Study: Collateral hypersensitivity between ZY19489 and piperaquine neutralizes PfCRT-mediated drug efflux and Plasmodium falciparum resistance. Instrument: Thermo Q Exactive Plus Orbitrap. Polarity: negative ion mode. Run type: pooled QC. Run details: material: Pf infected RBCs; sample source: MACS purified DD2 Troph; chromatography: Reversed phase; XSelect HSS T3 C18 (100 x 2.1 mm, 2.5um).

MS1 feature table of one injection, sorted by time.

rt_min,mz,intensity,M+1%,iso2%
19.51,595.506,2.8e5,39,-
19.51,623.440,1.7e5,-,-
19.51,448.327,1.7e5,-,-
19.51,580.397,1.2e5,-,-
19.51,345.154,9.0e4,-,-
19.51,365.209,8.0e4,-,-
19.51,435.323,7.9e4,-,-
19.51,447.330,7.6e4,-,-
19.51,423.360,7.4e4,-,-
19.51,409.235,7.3e4,-,-
19.51,631.482,7.2e4,-,-
19.51,464.303,6.9e4,-,-
19.51,329.209,4.6e5,15,-
19.51,726.496,4.3e5,42,-
19.51,346.239,2.5e5,-,-
19.51,582.486,2.2e5,39,-
19.51,404.245,1.8e5,-,-
19.51,322.276,1.5e5,-,-
19.51,552.402,1.5e5,-,-
19.51,593.418,1.2e5,-,-
19.51,559.376,1.2e5,-,-
19.51,690.366,1.2e5,-,-
19.51,546.355,1.1e5,-,-
19.51,580.434,1.0e5,-,-
19.51,481.365,8.1e4,-,-
19.52,509.360,2.6e5,28,-
19.52,332.183,1.9e5,-,-
19.52,496.340,1.5e5,-,-
19.52,640.350,1.3e5,-,-
19.52,501.250,9.8e4,-,-
19.52,517.225,8.3e4,-,-
19.52,345.203,8.1e4,-,-
19.52,329.198,7.1e4,-,-
19.53,316.250,6.3e5,15,-
19.53,409.271,4.0e5,28,-
19.53,293.188,3.4e5,-,-
19.53,449.174,3.0e5,28,37
19.53,333.219,2.3e5,-,-
19.53,406.224,2.2e5,-,-
19.53,374.275,1.7e5,-,-
19.53,353.198,1.2e5,-,-
19.53,620.429,9.8e4,-,-
19.53,293.224,9.3e4,-,-
19.53,386.219,8.0e4,-,-
19.53,251.166,8.0e4,-,-
19.53,421.235,7.9e4,-,-
19.54,318.172,3.8e5,23,-
19.54,263.213,1.6e5,-,-
19.55,389.258,6.0e5,22,29
19.55,439.355,4.4e5,23,-
19.55,250.145,3.7e5,15,-
19.55,630.366,2.0e5,-,-
19.55,738.948,2.0e5,-,-
19.55,276.197,1.9e5,-,-
19.55,379.224,1.7e5,-,-
19.55,951.258,1.7e5,52,-
19.55,416.277,1.6e5,-,-
19.55,256.229,1.3e5,-,-
19.55,456.259,1.2e5,-,-
19.55,400.290,1.1e5,-,-
19.55,348.195,1.1e5,-,-
19.55,368.292,1.1e5,-,-
19.55,302.190,9.7e4,-,-
19.55,391.225,9.4e4,-,-
19.55,396.218,8.1e4,-,-
19.55,405.253,8.0e4,-,-
19.55,411.323,7.7e4,-,-
19.56,306.208,4.9e5,19,-
19.56,364.214,4.0e5,21,-
19.56,265.192,3.6e5,-,-
19.56,302.234,3.4e5,-,-
19.56,382.224,2.4e5,-,-
19.56,753.258,1.8e5,-,-
19.56,283.239,1.7e5,-,-
19.56,425.266,1.7e5,-,-
19.56,499.376,1.4e5,-,-
19.56,480.345,1.3e5,-,-
19.56,353.318,1.3e5,-,-
19.56,424.235,1.2e5,-,-
19.56,368.970,1.2e5,-,-
19.56,279.172,1.2e5,-,-
19.56,479.386,1.2e5,-,-
19.56,483.381,9.2e4,-,-
19.56,424.271,8.6e4,-,-
19.56,298.164,7.4e4,-,-
19.56,278.213,7.3e4,-,-
19.56,320.208,7.2e4,-,-
19.56,418.261,6.9e4,-,-
19.57,322.186,4.2e5,-,-
19.57,363.230,3.0e5,25,-
19.57,395.328,2.8e5,26,-
19.57,294.219,2.0e5,-,-
19.57,321.189,1.9e5,-,-
19.57,346.224,1.6e5,-,-
19.57,317.224,1.6e5,-,-
19.57,328.250,1.1e5,-,-
19.57,403.190,1.1e5,-,-
19.57,420.223,9.8e4,-,-
19.57,403.297,8.3e4,-,-
19.57,509.396,7.5e4,-,-
19.58,360.240,6.6e5,20,-
19.58,288.218,4.4e5,17,-
19.58,482.397,8.0e4,-,-
19.59,250.182,1.7e5,-,-
19.59,309.171,1.3e5,-,-
19.59,357.248,8.0e4,-,-
19.60,325.250,5.1e5,19,-
19.60,449.151,4.8e5,23,-
19.60,268.156,2.2e5,-,-
19.60,349.214,1.4e5,-,-
19.60,336.195,1.3e5,-,-
19.60,301.206,1.2e5,-,-
19.60,418.293,1.0e5,-,-
19.60,393.271,9.6e4,-,-
19.60,317.201,9.5e4,-,-
19.60,443.313,7.6e4,-,-
19.61,391.274,4.0e5,-,-
19.61,378.229,3.6e5,20,-
19.61,346.260,3.0e5,-,-
19.61,367.303,1.6e5,-,-
19.61,412.235,1.2e5,-,-
19.61,740.511,1.1e5,63,-
19.61,356.200,9.5e4,-,-
19.61,627.533,9.3e4,-,-
19.61,361.221,8.5e4,-,-
19.61,499.412,8.0e4,-,-
19.61,461.266,7.9e4,-,-
19.61,336.255,7.2e4,-,-
19.61,426.298,7.0e4,-,-
19.62,432.331,4.5e5,22,-
19.62,592.543,3.1e5,36,-
19.62,609.522,3.0e5,45,-
19.62,647.538,2.7e5,43,-
19.62,611.538,1.8e5,-,-
19.62,362.218,1.6e5,-,-
19.62,607.506,1.3e5,-,-
19.62,608.538,1.3e5,-,-
19.62,680.596,1.2e5,-,-
19.62,420.240,1.0e5,-,-
19.62,423.251,1.0e5,-,-
19.62,515.292,9.2e4,-,-
19.62,406.243,8.6e4,-,-
19.62,555.475,7.9e4,-,-
19.62,484.376,7.3e4,-,-
19.62,354.285,7.1e4,-,-
19.63,501.277,4.7e5,-,-
19.63,408.310,4.6e5,21,-
19.63,723.566,3.9e5,42,-
19.63,625.517,3.1e5,-,-
19.63,576.402,2.9e5,29,-
19.63,668.486,2.9e5,45,-
19.63,386.328,2.6e5,-,-
19.63,637.454,2.3e5,49,-
19.63,422.295,2.3e5,-,-
19.63,721.550,2.2e5,-,-
19.63,688.492,2.1e5,-,-
19.63,716.535,2.1e5,-,-
19.63,544.287,1.7e5,-,-
19.63,545.284,1.6e5,-,-
19.63,719.534,1.6e5,-,-
19.63,624.460,1.6e5,-,-
19.63,583.506,1.6e5,-,-
19.63,675.603,1.4e5,-,-
19.63,663.471,1.4e5,-,-
19.63,718.503,1.4e5,-,-
19.63,681.518,1.3e5,-,-
19.63,362.284,1.3e5,-,-
19.63,487.301,1.2e5,-,-
19.63,648.460,1.2e5,-,-
19.63,499.284,1.1e5,-,-
19.63,485.433,8.9e4,-,-
19.63,333.232,8.4e4,-,-
19.63,271.203,7.2e4,-,-
19.64,357.277,6.5e5,24,-
19.64,430.256,3.7e5,-,-
19.64,500.281,3.3e5,-,-
19.64,471.292,3.2e5,-,-
19.64,716.557,2.0e5,40,-
19.64,543.225,2.0e5,-,-
19.64,649.554,1.9e5,-,-
19.64,665.523,1.5e5,-,-
19.64,431.274,1.0e5,-,-
19.64,565.207,9.9e4,-,-
19.64,526.496,9.8e4,-,-
19.64,709.513,9.2e4,-,-
19.64,356.318,8.9e4,-,-
19.64,707.497,8.7e4,-,-
19.64,429.278,8.4e4,-,-
19.65,666.471,4.1e5,41,-
19.65,690.508,2.7e5,-,-
19.65,757.511,2.5e5,46,-
19.66,344.224,6.6e5,20,-
19.66,667.502,5.5e5,37,-
19.66,449.264,4.7e5,22,-
19.66,338.234,3.9e5,25,-
19.66,652.492,3.4e5,37,-
19.66,403.237,2.3e5,-,-
19.66,634.481,1.6e5,-,-
19.66,665.486,1.2e5,-,-
19.66,684.616,1.2e5,-,-
19.66,664.455,1.2e5,-,-
19.66,465.237,1.1e5,-,-
19.66,593.527,1.1e5,-,-
19.66,390.331,1.0e5,-,-
19.66,675.533,9.5e4,-,-
19.66,678.471,9.4e4,-,-
19.66,650.547,8.9e4,-,-
19.66,596.428,8.8e4,-,-
19.66,663.508,8.5e4,-,-
19.66,656.486,8.0e4,-,-
19.66,422.275,7.7e4,-,-
19.67,703.539,4.8e5,48,-
19.67,398.211,4.2e5,25,30
19.67,313.214,3.9e5,-,-
19.67,336.291,3.1e5,-,-
19.67,636.460,2.3e5,-,-
19.67,568.434,1.8e5,-,-
19.67,527.480,1.1e5,-,-
19.67,371.327,1.0e5,-,-
19.67,274.182,9.9e4,-,-
19.67,425.230,9.9e4,-,-
19.67,739.560,8.3e4,-,-
19.67,365.199,7.8e4,-,-
19.67,372.312,7.7e4,-,-
19.67,302.189,7.2e4,-,-
19.68,365.245,4.3e5,-,-
19.68,260.187,3.5e5,-,-
19.68,327.237,3.0e5,-,-
19.68,384.195,2.5e5,-,-
19.68,461.182,1.8e5,-,-
19.68,299.271,1.1e5,-,-
19.68,377.208,9.8e4,-,-
19.69,358.224,4.7e5,21,-
19.69,359.293,4.6e5,-,-
19.69,441.407,2.3e5,-,-
19.69,415.282,1.5e5,-,-
19.69,257.176,1.4e5,-,-
19.69,783.212,1.3e5,64,-
19.69,325.203,1.2e5,-,-
19.69,495.261,1.1e5,-,-
19.69,374.217,1.0e5,-,-
19.69,484.412,9.9e4,-,-
19.69,405.240,8.2e4,-,-
19.69,396.289,7.2e4,-,-
19.69,343.297,9.2e4,-,-
19.69,289.185,7.1e4,-,-
19.70,263.213,3.6e5,-,-
19.70,304.192,1.7e5,-,-
19.70,313.221,9.3e4,-,-
19.70,426.323,9.1e4,-,-
19.70,495.381,7.6e4,-,-
19.71,348.218,5.5e5,-,-
19.71,323.235,4.5e5,19,-
19.71,280.180,4.1e5,-,-
19.71,410.339,3.6e5,27,-
19.71,262.181,3.1e5,-,-
19.71,636.533,2.8e5,47,-
19.71,384.276,2.7e5,-,-
19.71,293.188,2.0e5,-,-
19.71,339.266,2.0e5,-,-
19.71,578.418,1.9e5,-,-
19.71,404.227,1.9e5,-,-
19.71,782.711,1.8e5,-,-
19.71,608.429,1.8e5,-,-
19.71,301.250,1.8e5,-,-
19.71,398.266,1.5e5,-,-
19.71,373.244,1.5e5,-,-
19.71,411.251,1.4e5,-,-
19.71,359.212,1.2e5,-,-
19.71,366.248,1.1e5,-,-
19.71,437.266,1.1e5,-,-
19.71,304.156,1.1e5,-,-
19.71,469.329,1.0e5,-,-
19.71,430.301,1.0e5,-,-
19.71,375.229,1.0e5,-,-
19.71,291.161,9.4e4,-,-
19.71,358.216,9.0e4,-,-
19.71,400.290,8.9e4,-,-
19.71,298.239,8.9e4,-,-
19.71,403.231,8.6e4,-,-
19.71,445.271,7.9e4,-,-
19.71,479.386,7.2e4,-,-
19.71,275.129,7.2e4,-,-
19.71,263.165,7.2e4,-,-
19.71,427.318,6.8e4,-,-
19.72,355.225,6.1e5,19,-
19.72,294.208,4.0e5,17,56
19.72,536.371,2.9e5,25,-
19.72,395.256,2.3e5,-,-
19.72,250.153,1.8e5,-,-
19.72,609.460,1.1e5,-,-
19.72,375.243,1.0e5,-,-
19.72,293.140,9.6e4,-,-
19.72,381.313,8.6e4,-,-
19.72,253.218,8.6e4,-,-
19.72,380.292,7.5e4,-,-
19.72,388.251,7.5e4,-,-
19.72,310.239,6.9e4,-,-
19.72,424.355,6.8e4,-,-
19.73,286.203,4.3e5,18,-
19.73,372.214,4.3e5,-,-
19.73,355.297,3.9e5,21,-
19.73,592.434,1.2e5,-,-
19.73,702.508,8.1e4,-,-
19.73,590.418,7.3e4,-,-
19.74,316.229,2.4e5,-,-
19.74,470.397,2.3e5,27,-
19.74,279.161,2.1e5,-,-
19.75,418.293,1.4e5,-,-
19.75,388.233,1.2e5,-,-
19.75,514.285,9.8e4,-,-
19.75,356.264,8.8e4,-,-
19.75,387.251,8.2e4,-,-
19.75,269.224,7.2e4,-,-
19.75,282.227,6.7e4,-,-
19.76,449.151,6.6e5,21,-
19.76,349.250,6.0e5,21,-
19.76,371.256,4.2e5,24,-
19.76,332.224,3.7e5,25,-
19.76,335.211,3.5e5,-,-
19.76,300.238,3.3e5,-,-
19.76,370.216,3.1e5,40,-
19.76,396.240,2.7e5,22,-
19.76,311.235,2.7e5,-,-
19.76,373.235,2.7e5,-,-
19.76,385.179,2.7e5,-,-
19.76,440.264,2.3e5,-,-
19.76,347.234,2.3e5,-,-
19.76,369.313,1.8e5,-,-
19.76,661.554,1.6e5,-,-
19.76,385.227,1.5e5,-,-
19.76,644.465,1.4e5,-,-
19.76,415.355,1.1e5,-,-
19.76,397.235,1.0e5,-,-
19.76,386.211,9.9e4,-,-
19.76,331.180,9.5e4,-,-
19.76,481.293,9.3e4,-,-
19.76,410.275,9.0e4,-,-
19.76,286.239,8.7e4,-,-
19.76,354.265,8.6e4,-,-
19.76,258.171,8.5e4,-,-
19.76,283.239,8.4e4,-,-
19.76,414.287,8.3e4,-,-
19.76,356.318,8.1e4,-,-
19.76,443.350,7.6e4,-,-
19.76,747.566,7.5e4,-,-
19.76,306.172,7.5e4,-,-
19.76,919.232,7.4e4,-,-
19.76,364.261,7.3e4,-,-
19.76,345.276,6.9e4,-,-
19.76,455.350,6.9e4,-,-
19.76,388.214,6.8e4,-,-
19.77,318.229,2.0e5,-,-
19.77,494.397,1.6e5,-,-
19.77,405.259,1.5e5,-,-
19.77,543.363,1.3e5,-,-
19.77,357.229,1.1e5,-,-
19.77,439.267,1.0e5,-,-
19.77,367.225,9.3e4,-,-
19.77,337.222,8.2e4,-,-
19.78,256.229,4.0e5,-,-
19.78,322.239,2.6e5,24,-
19.79,392.209,3.6e5,23,-
19.79,305.209,3.3e5,-,-
19.79,296.223,2.6e5,-,-
19.79,292.205,1.5e5,-,-
19.79,408.324,1.5e5,-,-
19.79,293.224,9.7e4,-,-
19.79,341.209,8.4e4,-,-
19.80,364.250,5.8e5,21,-
19.80,393.349,1.9e5,-,-
19.80,435.270,1.3e5,-,-
19.80,376.214,1.2e5,-,-
19.80,293.196,1.0e5,-,-
19.80,281.187,9.8e4,-,-
19.80,434.274,9.7e4,-,-
19.80,337.208,9.5e4,-,-
19.81,285.126,6.2e5,16,-
19.81,418.261,4.1e5,19,-
19.81,358.239,2.6e5,-,-
19.81,323.271,2.1e5,-,-
19.81,650.992,1.9e5,-,-
19.81,386.255,1.7e5,-,-
19.81,951.258,1.6e5,52,-
19.81,478.318,1.4e5,-,-
19.81,340.228,1.4e5,-,-
19.81,354.240,1.4e5,-,-
19.81,428.266,1.2e5,-,-
19.81,294.219,1.2e5,-,-
19.81,361.227,9.1e4,-,-
19.81,328.169,8.8e4,-,-
19.81,343.213,8.8e4,-,-
19.81,649.996,8.1e4,-,-
19.81,393.248,7.6e4,-,-
19.81,345.240,7.5e4,-,-
19.81,400.271,7.4e4,-,-
19.81,424.291,7.1e4,-,-
19.82,316.169,1.8e5,-,-
19.82,283.111,1.4e5,-,-
19.82,526.496,1.4e5,-,-
